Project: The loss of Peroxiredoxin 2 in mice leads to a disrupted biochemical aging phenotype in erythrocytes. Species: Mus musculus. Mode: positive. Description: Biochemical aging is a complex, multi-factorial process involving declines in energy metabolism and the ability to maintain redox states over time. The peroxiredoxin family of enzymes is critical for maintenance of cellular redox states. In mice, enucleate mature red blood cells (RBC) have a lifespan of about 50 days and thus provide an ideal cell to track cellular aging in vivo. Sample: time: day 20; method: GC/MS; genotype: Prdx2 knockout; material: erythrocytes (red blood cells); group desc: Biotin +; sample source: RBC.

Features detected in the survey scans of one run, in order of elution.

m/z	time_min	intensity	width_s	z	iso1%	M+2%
126.1	10.03	1.4e5	1	-	-	-
93.0	10.03	1.1e5	1	-	-	-
176.1	10.03	1.0e5	1	-	-	-
88.4	10.03	8.9e4	1	-	-	-
65.1	10.03	8.9e4	1	-	-	-
175.2	10.03	8.7e4	1	-	-	-
61.1	10.03	8.4e4	2	-	-	-
192.4	10.03	8.3e4	1	-	-	-
56.0	10.03	8.0e4	2	-	-	-
60.0	10.03	7.7e4	2	-	-	-
84.1	10.03	7.5e4	1	-	-	-
118.1	10.03	7.0e4	1	-	-	-
327.2	10.03	6.8e4	2	-	-	-
96.2	10.03	6.6e4	4	-	-	-
161.2	10.03	6.5e4	2	-	-	-
162.1	10.03	6.4e4	1	-	-	-
98.0	10.03	6.3e4	1	-	-	-
142.1	10.03	6.2e4	1	-	-	-
128.0	10.03	6.1e4	2	-	-	-
131.4	10.03	2.0e5	2	-	-	-
160.3	10.03	1.5e5	1	-	-	-
129.0	10.03	1.2e5	2	-	-	-
69.1	10.03	7.4e4	2	-	-	-
206.7	10.05	2.3e5	2	-	-	-
208.1	10.06	1.6e5	3	-	-	-
281.2	10.06	1.2e5	2	-	-	-
280.3	10.07	7.0e4	1	-	-	-
299.1	10.09	7.1e4	3	-	-	-
241.2	10.10	1.3e5	1	-	-	-
273.2	10.10	1.0e5	1	1	31	20
257.2	10.11	2.5e5	1	1	18	23
69.1	10.11	7.0e4	3	-	-	-
229.0	10.11	7.0e4	2	-	-	-
149.0	10.11	5.9e4	2	-	-	-
75.0	10.11	2.3e5	2	-	-	-
86.0	10.11	6.1e4	1	-	-	-
174.2	10.12	2.2e5	1	-	-	-
148.2	10.12	1.1e5	1	-	-	-
214.4	10.12	8.0e4	1	-	-	-
218.3	10.12	6.9e4	1	-	-	-
141.3	10.12	6.4e4	2	-	-	-
59.1	10.12	5.8e4	2	-	-	-
132.9	10.12	1.1e5	1	-	-	-
205.9	10.12	7.1e4	2	-	-	-
149.3	10.13	6.3e4	1	-	-	-
157.0	10.16	1.0e5	1	-	-	-
142.0	10.16	7.9e4	1	-	-	-
256.3	10.16	7.7e4	1	-	-	-
177.3	10.18	6.3e4	1	-	-	-
73.2	10.19	2.2e5	3	-	-	-
299.2	10.19	6.2e4	3	-	-	-
148.2	10.20	7.8e4	1	-	-	-
146.8	10.21	1.5e5	2	-	-	-
72.6	10.21	1.6e5	3	-	-	-
209.1	10.24	8.5e4	3	-	-	-
192.9	10.25	5.8e4	2	-	-	-
191.4	10.26	5.7e4	2	-	-	-
221.2	10.29	1.0e5	1	-	-	-
148.1	10.30	6.3e4	2	-	-	-
206.4	10.30	1.6e5	2	-	-	-
209.1	10.30	1.0e5	2	-	-	-
96.2	10.30	6.1e4	2	-	-	-
149.2	10.32	6.6e4	2	-	-	-
72.4	10.32	6.5e4	1	-	-	-
217.1	10.32	1.8e5	1	-	-	-
117.0	10.32	1.5e5	2	1	13	-
218.1	10.32	1.3e5	1	-	-	-
191.2	10.32	1.3e5	2	-	-	-
131.2	10.32	1.2e5	1	-	-	-
204.2	10.32	1.1e5	1	-	-	-
148.1	10.32	8.5e4	2	-	-	-
74.0	10.32	8.4e4	3	-	-	-
75.0	10.33	2.4e5	2	-	-	-
129.0	10.33	1.9e5	1	1	12	-
285.3	10.33	1.1e5	2	1	28	-
132.0	10.33	7.2e4	1	-	-	-
116.0	10.33	5.9e4	1	-	-	-
69.1	10.33	7.2e4	3	-	-	-
132.6	10.34	6.1e4	2	-	-	-
281.2	10.35	8.5e4	2	-	-	-
72.8	10.37	1.7e5	3	-	-	-
75.3	10.39	9.8e4	1	-	-	-
208.1	10.39	1.6e5	2	-	-	-
405.1	10.40	9.0e4	1	-	-	-
327.1	10.41	1.1e5	2	-	-	-
156.2	10.42	8.1e4	2	-	-	-
77.4	10.42	6.1e4	4	-	-	-
149.1	10.44	1.8e5	1	1	13	-
205.9	10.45	7.7e4	2	-	-	-
209.2	10.45	8.8e4	5	-	-	-
146.5	10.45	6.4e4	4	-	-	-
59.2	10.46	6.2e4	1	-	-	-
72.2	10.46	6.1e4	2	-	-	-
96.1	10.47	5.7e4	2	-	-	-
132.9	10.48	9.7e4	1	-	-	-
206.7	10.48	2.1e5	1	-	-	-
148.1	10.48	8.4e4	4	-	-	-
518.3	10.50	1.5e5	1	-	-	-
72.1	10.50	2.1e5	1	-	-	-
188.1	10.50	1.7e5	1	-	-	-
428.2	10.50	1.4e5	2	-	-	-
519.5	10.50	1.1e5	1	1	50	-
429.4	10.50	8.8e4	2	1	43	-
189.2	10.50	7.9e4	2	-	-	-
187.1	10.51	6.7e4	2	-	-	-
217.2	10.51	6.5e4	2	-	-	-
100.1	10.51	6.0e4	1	-	-	-
174.1	10.51	5.7e4	1	-	-	-
208.9	10.51	6.6e4	2	-	-	-
280.8	10.52	6.7e4	2	-	-	-
96.4	10.54	5.9e4	5	-	-	-
69.0	10.55	8.2e4	1	-	-	-
204.3	10.55	8.2e4	1	-	-	-
209.1	10.56	1.1e5	4	-	-	-
73.3	10.57	1.8e5	4	-	-	-
96.0	10.59	8.8e4	3	-	-	-
78.1	10.60	2.1e5	1	-	-	-
71.2	10.60	1.5e5	2	-	-	-
117.0	10.60	1.5e5	2	-	-	-
65.0	10.60	1.5e5	1	-	-	-
77.3	10.60	1.5e5	2	-	-	-
69.1	10.60	1.3e5	2	-	-	-
119.0	10.60	1.3e5	1	-	-	-
134.2	10.60	8.7e4	1	-	-	-
103.0	10.60	8.7e4	1	-	-	-
120.2	10.60	6.9e4	2	-	-	-
115.0	10.60	5.8e4	2	-	-	-
106.0	10.60	5.8e4	1	-	-	-
90.0	10.60	2.0e5	1	-	-	-
55.1	10.60	1.8e5	1	-	-	-
104.0	10.60	1.8e5	2	-	-	-
77.0	10.60	1.4e5	3	-	-	-
79.1	10.60	1.4e5	1	-	-	-
56.2	10.60	9.5e4	2	-	-	-
85.3	10.60	5.8e4	1	-	-	-
146.7	10.62	9.2e4	3	-	-	-
206.0	10.62	6.7e4	2	-	-	-
299.3	10.64	6.3e4	4	-	-	-
147.2	10.65	2.6e5	5	-	-	-
76.6	10.65	6.5e4	4	-	-	-
205.8	10.68	6.5e4	2	-	-	-
209.1	10.70	1.1e5	5	1	23	-
96.0	10.70	6.3e4	4	-	-	-
254.4	10.71	6.8e4	1	-	-	-
68.9	10.72	6.6e4	2	-	-	-
127.4	10.72	5.8e4	2	-	-	-
176.2	10.73	1.3e5	1	-	-	-
131.1	10.73	1.0e5	2	-	-	-
114.1	10.73	9.3e4	1	-	-	-
144.1	10.73	6.8e4	1	-	-	-
82.2	10.73	6.2e4	2	-	-	-
228.2	10.73	2.5e5	1	-	-	-
155.1	10.73	2.5e5	1	-	-	-
129.9	10.73	2.0e5	1	-	-	-
133.0	10.73	1.6e5	1	-	-	-
146.1	10.73	1.5e5	1	-	-	-
218.2	10.73	1.5e5	1	-	-	-
229.2	10.73	1.3e5	1	-	-	-
77.0	10.73	1.2e5	4	-	-	-
191.1	10.73	1.2e5	1	-	-	-
129.0	10.73	1.1e5	1	-	-	-
88.1	10.73	1.0e5	1	-	-	-
145.2	10.73	1.0e5	1	-	-	-
132.1	10.73	9.7e4	1	-	-	-
202.3	10.73	9.6e4	1	-	-	-
55.1	10.73	9.3e4	2	-	-	-
69.2	10.73	8.6e4	1	-	-	-
232.2	10.73	7.8e4	1	-	-	-
153.3	10.73	7.7e4	1	-	-	-
172.7	10.73	7.6e4	1	-	-	-
117.0	10.73	7.6e4	1	-	-	-
177.2	10.73	7.1e4	1	-	-	-
116.1	10.73	6.4e4	1	-	-	-
84.2	10.73	6.2e4	1	-	-	-
103.1	10.73	6.2e4	1	-	-	-
216.1	10.73	6.2e4	1	-	-	-
85.3	10.73	6.1e4	2	-	-	-
329.2	10.73	5.8e4	1	-	-	-
86.1	10.73	2.1e5	1	-	-	-
59.2	10.73	1.6e5	1	-	-	-
72.0	10.73	1.5e5	2	-	-	-
100.1	10.73	1.5e5	1	-	-	-
200.3	10.73	1.4e5	1	-	-	-
172.1	10.73	1.2e5	1	-	-	-
57.2	10.73	1.1e5	1	-	-	-
115.1	10.73	9.4e4	1	-	-	-
76.5	10.73	8.1e4	3	-	-	-
140.1	10.73	7.7e4	1	-	-	-
71.1	10.73	7.6e4	1	-	-	-
83.2	10.73	7.5e4	1	-	-	-
186.2	10.73	7.3e4	2	-	-	-
112.1	10.73	6.7e4	1	-	-	-
214.3	10.73	6.1e4	1	-	-	-
99.0	10.73	5.8e4	1	-	-	-
280.9	10.74	1.1e5	2	-	-	-
130.4	10.74	5.9e4	2	-	-	-
670.3	10.74	6.1e4	2	-	-	-
669.3	10.75	6.4e4	1	-	-	-
205.5	10.75	5.7e4	3	-	-	-
221.2	10.77	8.0e4	2	1	19	-
